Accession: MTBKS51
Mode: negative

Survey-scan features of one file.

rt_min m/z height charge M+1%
0.73 418.886 2.9e2 1 24
0.73 630.866 2.9e2 - -
0.73 646.842 2.5e2 1 57
0.73 662.818 1.4e2 - -
0.73 548.842 1.2e2 - -
0.73 890.773 1.2e2 - -
0.73 892.776 1.0e2 1 50
0.73 764.812 7.6e1 - -
0.73 792.775 7.6e1 - -
0.73 906.748 7.4e1 1 53
0.73 989.774 7.2e1 - -
0.73 1020.731 5.5e1 1 81
0.73 1007.755 5.2e1 - -
0.74 114.985 3.8e2 - -
0.74 290.931 1.6e2 - -
0.74 116.986 7.0e1 - -
0.74 535.856 6.5e1 - -
0.74 664.817 6.2e1 - -
0.74 536.859 5.2e1 - -
0.74 289.934 1.8e2 - -
0.74 276.954 4.5e1 - -
0.75 272.951 1.1e3 - -
0.76 158.973 9.6e2 - -
0.76 159.977 2.1e2 - -
0.77 410.855 6.2e2 - -
0.77 258.913 2.1e2 - -
0.77 160.975 2.0e2 - -
0.77 746.696 1.3e2 - -
0.78 784.663 1.2e2 - -
0.78 1204.459 6.5e1 - -
0.79 380.835 1.1e3 1 7
0.79 548.755 9.2e2 - -
0.79 464.795 8.7e2 - -
0.79 632.713 7.4e2 - -
0.79 716.674 6.8e2 1 12
0.79 800.634 6.1e2 - -
0.79 884.595 4.4e2 - -
0.79 550.753 4.4e2 - -
0.79 634.713 4.1e2 - -
0.79 802.633 4.1e2 - -
0.79 466.795 3.5e2 - -
0.79 968.554 3.4e2 - -
0.79 1052.514 2.9e2 - -
0.79 1054.514 2.7e2 - -
0.79 1138.475 2.6e2 - -
0.79 1306.395 2.3e2 - -
0.79 1222.441 2.2e2 - -
0.79 112.984 2.1e2 - -
0.79 280.904 1.4e2 - -
0.79 888.589 1.3e2 - -
0.79 972.548 1.2e2 - -
0.79 448.824 1.1e2 - -
0.79 364.865 1.1e2 - -
0.79 636.709 9.9e1 - -
0.79 1726.201 9.5e1 - -
0.79 1896.112 8.1e1 - -
0.79 296.874 1.3e3 - -
0.79 806.593 8.6e2 - -
0.79 638.674 5.1e2 - -
0.79 892.553 5.0e2 - -
0.79 298.877 3.6e2 - -
0.79 1305.384 9.2e1 - -
0.79 1389.337 8.3e1 - -
0.79 1724.177 5.9e1 - -
0.80 128.954 2.8e3 - -
0.80 212.917 5.6e2 - -
0.80 302.834 5.1e2 - -
0.80 470.754 5.0e2 - -
0.80 386.795 4.7e2 - -
0.80 554.712 4.3e2 - -
0.80 130.957 3.0e2 - -
0.80 214.917 8.8e1 - -
0.80 129.963 7.3e1 - -
0.82 187.993 5.1e2 - -
0.83 145.057 6.3e2 - -
0.83 104.032 6.2e2 - -
0.83 131.043 4.1e2 - -
0.83 173.101 1.8e2 - -
0.84 127.048 1.6e2 - -
0.84 333.054 1.4e2 - -
0.85 162.934 2.5e3 - -
0.85 245.038 1.8e2 - -
0.85 146.964 1.6e2 - -
0.85 465.786 1.9e2 - -
0.85 399.818 8.6e1 - -
0.85 467.787 7.1e1 - -
0.85 500.766 6.0e1 - -
0.85 336.815 5.6e1 - -
0.87 102.053 6.6e1 - -
0.87 107.992 6.3e1 - -
0.87 124.981 4.7e1 - -
0.88 128.032 6.3e1 - -
0.89 165.037 8.0e1 - -
0.91 316.735 2.1e2 - -
0.91 602.993 1.4e2 - -
0.91 318.736 1.1e2 - -
0.92 318.731 8.3e1 - -
0.92 126.906 6.4e1 - -
0.94 404.095 1.3e3 1 14
0.94 1297.183 1.3e2 - -
0.94 1262.198 1.2e2 - -
0.94 232.886 1.0e2 - -
0.94 135.918 9.9e1 - -
0.94 921.094 7.5e1 - -
0.94 535.025 5.2e1 - -
0.95 377.078 8.5e2 1 9
0.95 1161.246 5.1e2 - -
0.95 565.037 4.8e2 - -
0.95 242.074 4.0e2 - -
0.95 566.146 3.9e2 1 22
0.95 819.133 3.9e2 1 37
0.95 601.121 3.9e2 - -
0.95 730.140 3.8e2 - -
0.95 209.062 3.2e2 - -
0.95 337.072 3.0e2 - -
0.95 540.040 2.8e2 - -
0.95 683.210 2.6e2 - -
0.95 342.108 2.0e2 - -
0.95 179.054 1.7e2 - -
0.95 917.112 1.7e2 - -
0.95 575.000 1.7e2 - -
0.95 1163.250 1.6e2 - -
0.95 606.052 1.3e2 1 22
0.95 1123.305 1.3e2 - -
0.95 643.159 1.2e2 - -
0.95 503.155 1.1e2 - -
0.95 913.240 1.1e2 - -
0.95 719.188 1.0e2 - -
0.95 323.026 9.2e1 - -
0.95 437.037 7.2e1 - -
0.95 473.143 5.6e1 - -
0.95 261.068 5.4e1 - -
0.95 669.039 5.0e1 - -
0.96 341.098 1.2e3 - -
0.96 115.001 2.3e2 - -
0.96 391.035 6.5e1 - -
0.96 491.980 6.4e1 - -
0.96 280.033 5.8e1 - -
0.96 113.031 5.3e1 - -
0.96 211.897 4.9e1 - -
0.96 492.987 4.8e1 - -
0.96 1140.129 4.2e1 - -
0.96 165.905 5.7e1 - -
0.97 133.011 2.1e2 - -
0.97 488.981 2.0e2 1 19
0.97 318.740 5.6e1 - -
0.99 566.041 1.0e2 - -
0.99 461.960 4.2e1 - -
1.00 341.105 2.4e2 - -
1.00 362.711 4.6e1 - -
1.00 560.001 4.4e1 - -
1.01 535.027 4.3e1 - -
1.01 523.951 2.7e2 - -
1.01 525.950 6.9e1 - -
1.01 232.880 6.0e1 - -
1.02 659.874 6.8e1 - -
1.02 606.060 6.0e1 - -
1.03 950.947 4.8e1 - -
1.04 566.035 9.2e1 - -
1.04 602.990 6.8e1 - -
1.14 391.036 7.2e1 - -
1.16 817.023 6.7e1 1 32
1.18 344.025 8.0e1 - -
1.22 360.002 1.0e2 - -
1.22 391.032 7.3e1 1 38
1.23 175.021 9.8e1 - -
1.23 344.030 6.5e1 - -
1.31 781.209 5.0e1 - -
1.31 605.181 4.8e1 - -
1.31 422.024 4.5e1 - -
1.34 816.026 1.1e2 - -
1.34 467.982 5.5e1 - -
1.34 259.012 5.2e1 - -
1.34 829.978 4.7e1 - -
1.35 337.074 1.1e2 - -
1.35 787.016 8.6e1 - -
1.36 786.018 8.1e1 - -
1.39 755.003 6.4e1 - -
1.40 466.045 4.6e1 - -
1.42 360.012 3.1e2 - -
1.42 391.037 9.1e1 - -
1.42 786.011 7.5e1 - -
1.42 703.047 5.1e1 - -
1.43 344.027 1.1e2 - -
1.43 361.008 6.1e1 - -
1.45 254.074 1.1e2 - -
1.45 143.044 7.3e1 - -
1.45 733.062 1.7e2 1 34
1.45 1054.137 8.7e1 - -
1.45 457.959 6.7e1 - -
1.45 695.109 6.3e1 - -
1.46 651.103 5.1e1 - -
1.46 1055.117 5.0e1 - -
1.47 272.084 1.7e2 - -
1.47 666.063 1.3e2 1 61
1.47 210.084 5.7e1 - -
1.47 179.044 4.8e1 - -
1.47 749.028 4.5e1 - -
1.48 306.068 5.6e2 1 21
1.48 288.063 6.0e1 - -
